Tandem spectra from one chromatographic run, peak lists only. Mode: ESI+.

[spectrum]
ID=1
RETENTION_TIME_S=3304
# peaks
784.7=100
784.9=100
785.7=100
786.0=50
786.2=50
830.6=50
830.8=100
958.2=50

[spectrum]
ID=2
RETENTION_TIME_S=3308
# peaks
453.0=100
546.5=100
725.0=100
759.8=100

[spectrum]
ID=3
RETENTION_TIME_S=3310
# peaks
777.8=100
788.1=100
789.5=100

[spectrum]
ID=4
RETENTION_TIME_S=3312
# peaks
664.4=33
757.5=33
784.5=33
784.9=100
785.6=33
786.6=67
786.8=33
803.2=33
812.6=33
916.1=67

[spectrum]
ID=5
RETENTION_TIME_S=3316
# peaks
432.4=50
453.8=50
454.4=100
454.7=50
636.8=50
759.3=50
909.7=50

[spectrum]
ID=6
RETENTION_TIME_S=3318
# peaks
460.6=50
469.9=50
777.1=100
800.6=50

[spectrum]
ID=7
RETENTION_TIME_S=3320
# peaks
783.9=50
784.5=25
784.7=25
785.3=50
785.6=25
785.8=25
786.1=100
788.2=25
788.8=25
810.9=25
814.0=25
832.2=25
855.9=25

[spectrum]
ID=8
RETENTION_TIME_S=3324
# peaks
431.9=50
476.7=100
568.5=50
676.6=50
759.1=50
759.3=100
760.3=100
761.4=100
805.8=100

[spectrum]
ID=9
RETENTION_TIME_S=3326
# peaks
437.7=100
452.7=100
759.9=100
879.2=100
1018.8=100

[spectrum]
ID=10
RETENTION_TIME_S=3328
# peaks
644.2=33
758.4=33
784.5=33
785.0=67
785.2=100
785.4=33
785.8=33
786.2=67
787.1=33
787.7=67
811.0=67
811.3=67
813.4=33
832.1=33
857.9=67

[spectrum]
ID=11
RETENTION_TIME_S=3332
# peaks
454.0=25
668.1=25
758.9=100
759.5=25
760.0=25
760.4=50
761.1=25
762.0=25
780.1=25
803.7=25
875.6=50
1123.5=25

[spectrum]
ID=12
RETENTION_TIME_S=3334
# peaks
426.7=100
601.3=100
758.9=100
760.6=100
762.3=100
805.5=100
1165.6=100

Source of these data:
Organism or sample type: Mus musculus
Instrument: ABI Sciex 4000 QTrap
Preparation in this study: Bligh and Dyer lipid extraction from 50 µg cell protein with PC and PE internal standards; reversed-phase C18 ( Acquity BEH) LC on ABI Sciex 4000 QTrap with neutral loss, precursor ion scan and MRM.
Sample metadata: material: cultured mouse embryonic fibroblasts; method: reversed phase, PE detection; chromatography: Reversed phase; Aquity BEH C18 (150 × 1.0 mm, 1.7 μm)
Dataset: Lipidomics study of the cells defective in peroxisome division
